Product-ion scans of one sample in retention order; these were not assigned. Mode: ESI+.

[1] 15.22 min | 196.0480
57.0707 -> I=78
90.9482 -> I=16
113.9641 -> I=100
119.9512 -> I=12
125.9646 -> I=13
131.9745 -> I=72
143.9749 -> I=13
149.9618 -> I=26
172.9775 -> I=32
177.9675 -> I=15

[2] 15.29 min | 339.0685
84.9604 -> I=61
102.9708 -> I=10
220.8954 -> I=21
220.9096 -> I=7
220.9207 -> I=10
288.0573 -> I=28
298.0421 -> I=18
306.0688 -> I=10
316.0527 -> I=100
334.0638 -> I=17

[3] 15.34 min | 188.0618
55.9353 -> I=14
57.0707 -> I=100
123.9457 -> I=19
137.0145 -> I=36
163.9404 -> I=17
164.9419 -> I=16
165.0460 -> I=58
174.0512 -> I=39
181.9511 -> I=18
182.9521 -> I=18

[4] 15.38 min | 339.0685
84.9604 -> I=63
102.9707 -> I=9
120.9812 -> I=5
221.0964 -> I=19
221.1095 -> I=9
288.0580 -> I=20
298.0426 -> I=21
306.0679 -> I=12
316.0530 -> I=100
334.0642 -> I=20

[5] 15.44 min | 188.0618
55.9352 -> I=18
57.0707 -> I=100
123.9455 -> I=20
137.0146 -> I=25
146.0197 -> I=20
163.9404 -> I=19
165.0459 -> I=59
174.0512 -> I=39
181.9510 -> I=15
182.9525 -> I=17

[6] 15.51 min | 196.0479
57.0707 -> I=100
72.9379 -> I=12
90.9483 -> I=10
113.9641 -> I=82
119.9512 -> I=10
125.9644 -> I=10
131.9744 -> I=60
149.9615 -> I=18
172.9774 -> I=27
177.9673 -> I=19

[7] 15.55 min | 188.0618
55.9352 -> I=13
57.0707 -> I=100
123.9457 -> I=13
137.0146 -> I=25
146.0199 -> I=16
163.9405 -> I=13
164.9407 -> I=14
165.0459 -> I=60
174.0512 -> I=47
182.9527 -> I=14

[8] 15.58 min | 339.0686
84.9604 -> I=65
102.9708 -> I=16
270.0475 -> I=5
288.0578 -> I=28
298.0422 -> I=23
306.0695 -> I=8
315.8866 -> I=4
316.0528 -> I=100
334.0635 -> I=22
339.0699 -> I=5

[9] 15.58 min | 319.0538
220.8851 -> I=8
220.9017 -> I=37
220.9156 -> I=14
220.9259 -> I=15
220.9356 -> I=16
220.9460 -> I=10
231.9953 -> I=100
250.0061 -> I=71
255.0117 -> I=37
273.0224 -> I=13

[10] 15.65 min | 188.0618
55.9352 -> I=14
57.0707 -> I=100
123.9456 -> I=16
137.0146 -> I=29
146.0199 -> I=15
163.9404 -> I=12
165.0459 -> I=63
174.0512 -> I=46
181.9510 -> I=13
182.9536 -> I=17

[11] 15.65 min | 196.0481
57.0707 -> I=91
72.9379 -> I=14
90.9482 -> I=14
113.9641 -> I=100
119.9513 -> I=15
125.9643 -> I=16
131.9744 -> I=71
149.9618 -> I=24
172.9776 -> I=32
177.9672 -> I=11

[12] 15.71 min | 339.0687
84.9604 -> I=74
102.9707 -> I=14
219.7652 -> I=19
219.7786 -> I=10
270.0468 -> I=4
288.0573 -> I=21
298.0416 -> I=17
306.0679 -> I=12
316.0528 -> I=100
334.0634 -> I=25

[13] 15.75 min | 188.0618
55.9352 -> I=17
57.0707 -> I=100
123.9455 -> I=15
137.0146 -> I=27
146.0198 -> I=15
163.9405 -> I=14
164.9410 -> I=12
165.0459 -> I=57
174.0512 -> I=42
182.9530 -> I=12

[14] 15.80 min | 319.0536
74.0295 -> I=5
221.1014 -> I=44
231.9954 -> I=100
250.0058 -> I=82
255.0116 -> I=46
273.0216 -> I=21
296.0722 -> I=8

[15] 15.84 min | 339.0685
84.9603 -> I=63
102.9706 -> I=13
120.9810 -> I=7
220.1303 -> I=29
288.0583 -> I=16
298.0419 -> I=18
306.0666 -> I=7
316.0527 -> I=100
334.0634 -> I=27
339.0694 -> I=8

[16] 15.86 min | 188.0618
57.0707 -> I=100
123.9457 -> I=15
137.0146 -> I=29
146.0199 -> I=20
163.9405 -> I=14
164.9420 -> I=12
165.0459 -> I=61
174.0512 -> I=50
181.9509 -> I=12
182.9531 -> I=14

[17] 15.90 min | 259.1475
59.9971 -> I=5
123.9180 -> I=5
178.0502 -> I=6
207.8761 -> I=52
217.0942 -> I=100
225.8861 -> I=53
230.8918 -> I=7
235.8707 -> I=54

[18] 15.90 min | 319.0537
57.0707 -> I=7
163.8620 -> I=6
200.7837 -> I=6
213.9847 -> I=8
221.1059 -> I=40
231.9952 -> I=100
250.0058 -> I=88
255.0116 -> I=46
273.0220 -> I=22
294.7089 -> I=6

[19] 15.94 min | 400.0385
125.0059 -> I=7
136.9780 -> I=7
146.9613 -> I=6
179.1478 -> I=7
216.1190 -> I=37
216.1320 -> I=100
225.9621 -> I=10
243.9727 -> I=15
269.9534 -> I=7
287.9635 -> I=13

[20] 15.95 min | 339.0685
84.9603 -> I=78
102.9707 -> I=12
120.9811 -> I=5
219.8576 -> I=29
288.0573 -> I=26
298.0424 -> I=20
306.0688 -> I=10
315.8859 -> I=5
316.0526 -> I=100
334.0630 -> I=19

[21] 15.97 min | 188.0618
55.9352 -> I=17
57.0707 -> I=100
123.9457 -> I=21
137.0146 -> I=30
146.0199 -> I=23
163.9402 -> I=15
164.9408 -> I=16
165.0459 -> I=67
174.0512 -> I=42
182.9532 -> I=18

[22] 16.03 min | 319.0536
175.1843 -> I=7
213.9840 -> I=9
218.8787 -> I=63
231.9953 -> I=100
240.0081 -> I=6
246.0431 -> I=6
250.0056 -> I=67
255.0109 -> I=40
273.0220 -> I=16
296.0703 -> I=8

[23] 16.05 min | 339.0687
84.9604 -> I=65
102.9708 -> I=16
120.9810 -> I=8
150.1634 -> I=4
288.0579 -> I=24
298.0428 -> I=21
306.0686 -> I=12
316.0529 -> I=100
334.0635 -> I=19
339.0685 -> I=9

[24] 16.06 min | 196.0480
57.0707 -> I=43
72.9378 -> I=11
90.9482 -> I=9
113.9641 -> I=100
119.9512 -> I=9
125.9644 -> I=9
131.9509 -> I=10
131.9744 -> I=70
149.9614 -> I=19
172.9774 -> I=24

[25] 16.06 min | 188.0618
55.9352 -> I=15
57.0707 -> I=100
123.9456 -> I=14
137.0146 -> I=32
146.0198 -> I=18
163.9405 -> I=14
164.9407 -> I=16
165.0459 -> I=65
174.0512 -> I=57
182.9528 -> I=19

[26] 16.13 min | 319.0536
53.9655 -> I=6
91.8896 -> I=7
159.0659 -> I=6
213.9850 -> I=13
216.8858 -> I=14
216.8985 -> I=85
231.9951 -> I=100
250.0058 -> I=76
255.0114 -> I=37
273.0218 -> I=19

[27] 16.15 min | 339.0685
84.9603 -> I=60
102.9706 -> I=15
219.8529 -> I=22
219.8664 -> I=12
288.0576 -> I=20
298.0425 -> I=19
306.0687 -> I=7
316.0527 -> I=100
334.0632 -> I=25
339.0691 -> I=5

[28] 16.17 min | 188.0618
55.9352 -> I=10
57.0707 -> I=100
123.9457 -> I=12
137.0146 -> I=28
146.0198 -> I=16
163.9403 -> I=10
164.9410 -> I=11
165.0459 -> I=63
174.0512 -> I=38
182.9532 -> I=10

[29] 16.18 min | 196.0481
57.0707 -> I=70
72.9379 -> I=9
113.9640 -> I=100
125.9643 -> I=11
131.9745 -> I=70
139.0698 -> I=9
149.9616 -> I=28
154.9904 -> I=8
172.9776 -> I=30
177.9674 -> I=11

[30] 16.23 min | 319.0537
57.0707 -> I=10
71.9765 -> I=6
121.0038 -> I=5
152.1407 -> I=5
231.9952 -> I=100
249.9154 -> I=5
250.0058 -> I=76
255.0112 -> I=39
273.0222 -> I=16
296.0712 -> I=8

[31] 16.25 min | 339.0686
84.9604 -> I=69
102.9708 -> I=16
120.9812 -> I=7
219.8490 -> I=13
219.8628 -> I=18
288.0579 -> I=27
298.0424 -> I=13
306.0685 -> I=15
316.0528 -> I=100
334.0636 -> I=29

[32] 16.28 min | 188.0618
55.9352 -> I=11
57.0707 -> I=100
123.9456 -> I=15
137.0145 -> I=31
146.0199 -> I=19
163.9403 -> I=12
164.9408 -> I=12
165.0458 -> I=70
174.0511 -> I=44
182.9524 -> I=13

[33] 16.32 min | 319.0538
67.0897 -> I=5
174.2253 -> I=4
213.9853 -> I=5
231.8300 -> I=4
231.9953 -> I=100
240.0080 -> I=6
250.0056 -> I=77
255.0112 -> I=43
263.1236 -> I=5
273.0218 -> I=21

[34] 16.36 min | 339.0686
84.9603 -> I=55
102.9707 -> I=16
120.9812 -> I=5
218.9827 -> I=14
218.9963 -> I=20
288.0574 -> I=25
298.0425 -> I=20
306.0685 -> I=10
316.0527 -> I=100
334.0634 -> I=26

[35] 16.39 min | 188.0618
57.0707 -> I=100
123.9457 -> I=14
137.0146 -> I=22
146.0197 -> I=13
163.9404 -> I=15
164.9405 -> I=14
165.0459 -> I=64
174.0512 -> I=44
181.9507 -> I=13
182.9524 -> I=14

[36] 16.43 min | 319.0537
84.0776 -> I=6
202.7975 -> I=6
213.9848 -> I=10
231.9954 -> I=100
232.2735 -> I=6
250.0060 -> I=72
255.0113 -> I=52
273.0215 -> I=20

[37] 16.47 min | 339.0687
84.9603 -> I=52
102.9706 -> I=14
120.9812 -> I=7
219.9824 -> I=17
219.9962 -> I=12
288.0575 -> I=26
298.0416 -> I=17
306.0684 -> I=9
316.0525 -> I=100
334.0635 -> I=26

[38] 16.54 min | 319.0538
100.0282 -> I=4
213.9845 -> I=7
231.9951 -> I=100
250.0059 -> I=72
255.0113 -> I=43
273.0208 -> I=22

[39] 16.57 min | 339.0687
84.9603 -> I=71
102.9708 -> I=17
120.9812 -> I=7
220.1311 -> I=35
288.0577 -> I=24
298.0420 -> I=17
306.0686 -> I=7
316.0528 -> I=100
334.0631 -> I=25
339.0687 -> I=7

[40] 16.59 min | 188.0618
55.9352 -> I=12
57.0707 -> I=100
123.9456 -> I=12
137.0145 -> I=26
146.0197 -> I=14
163.9404 -> I=15
165.0459 -> I=53
174.0512 -> I=35
181.9511 -> I=13
182.9530 -> I=12

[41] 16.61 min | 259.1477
100.0145 -> I=6
110.0360 -> I=5
202.8576 -> I=6
207.8760 -> I=51
217.0996 -> I=100
225.8862 -> I=56
235.8702 -> I=46
249.0070 -> I=6
259.1456 -> I=8

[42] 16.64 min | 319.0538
76.9511 -> I=5
87.9031 -> I=5
109.1273 -> I=5
168.8207 -> I=5
231.9952 -> I=100
237.7466 -> I=5
250.0060 -> I=77
255.0113 -> I=46
273.0216 -> I=25
296.0707 -> I=7

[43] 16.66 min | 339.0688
84.9603 -> I=64
102.9708 -> I=12
120.9811 -> I=6
221.1055 -> I=26
288.0574 -> I=27
298.0413 -> I=22
306.0685 -> I=9
315.8867 -> I=6
316.0527 -> I=100
334.0630 -> I=27

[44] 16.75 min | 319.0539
150.9497 -> I=6
174.8336 -> I=6
231.9953 -> I=100
250.0060 -> I=72
255.0112 -> I=39
273.0222 -> I=22
287.9295 -> I=5

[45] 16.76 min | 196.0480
57.0707 -> I=47
72.9379 -> I=11
90.9482 -> I=10
113.9641 -> I=100
119.9513 -> I=9
125.9648 -> I=11
131.9745 -> I=66
139.0697 -> I=9
149.9615 -> I=16
172.9777 -> I=21

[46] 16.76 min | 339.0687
84.9603 -> I=61
102.9707 -> I=17
221.1059 -> I=29
288.0578 -> I=24
298.0430 -> I=16
306.0690 -> I=9
315.8855 -> I=6
316.0526 -> I=100
334.0635 -> I=20
339.0711 -> I=5

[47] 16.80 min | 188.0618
55.9352 -> I=17
57.0707 -> I=100
123.9457 -> I=20
137.0146 -> I=25
146.0198 -> I=18
163.9404 -> I=15
164.9421 -> I=12
165.0459 -> I=48
174.0512 -> I=39
182.9523 -> I=15

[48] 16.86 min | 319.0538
68.9447 -> I=6
72.1048 -> I=6
76.0746 -> I=6
231.9952 -> I=100
250.0059 -> I=89
255.0115 -> I=38
273.0219 -> I=25

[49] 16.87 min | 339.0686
84.9604 -> I=64
102.9708 -> I=14
120.9814 -> I=4
221.1020 -> I=22
288.0578 -> I=21
298.0424 -> I=16
306.0685 -> I=8
316.0528 -> I=100
334.0634 -> I=24
339.0691 -> I=5

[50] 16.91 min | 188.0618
57.0707 -> I=100
123.9455 -> I=21
137.0145 -> I=31
146.0199 -> I=16
163.9404 -> I=20
164.9406 -> I=13
165.0458 -> I=64
174.0512 -> I=45
181.9509 -> I=16
182.9528 -> I=17

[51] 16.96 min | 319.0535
57.0708 -> I=11
210.0276 -> I=6
213.9858 -> I=7
231.9952 -> I=100
247.9354 -> I=5
250.0056 -> I=80
255.0111 -> I=41
270.0292 -> I=5
273.0223 -> I=22
274.9662 -> I=5

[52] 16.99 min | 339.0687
84.9604 -> I=64
102.9708 -> I=14
133.8364 -> I=4
221.2244 -> I=24
288.0576 -> I=28
298.0416 -> I=21
306.0686 -> I=12
316.0528 -> I=100
334.0631 -> I=23
339.0693 -> I=4

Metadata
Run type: blank
Method: laboratory 8
Data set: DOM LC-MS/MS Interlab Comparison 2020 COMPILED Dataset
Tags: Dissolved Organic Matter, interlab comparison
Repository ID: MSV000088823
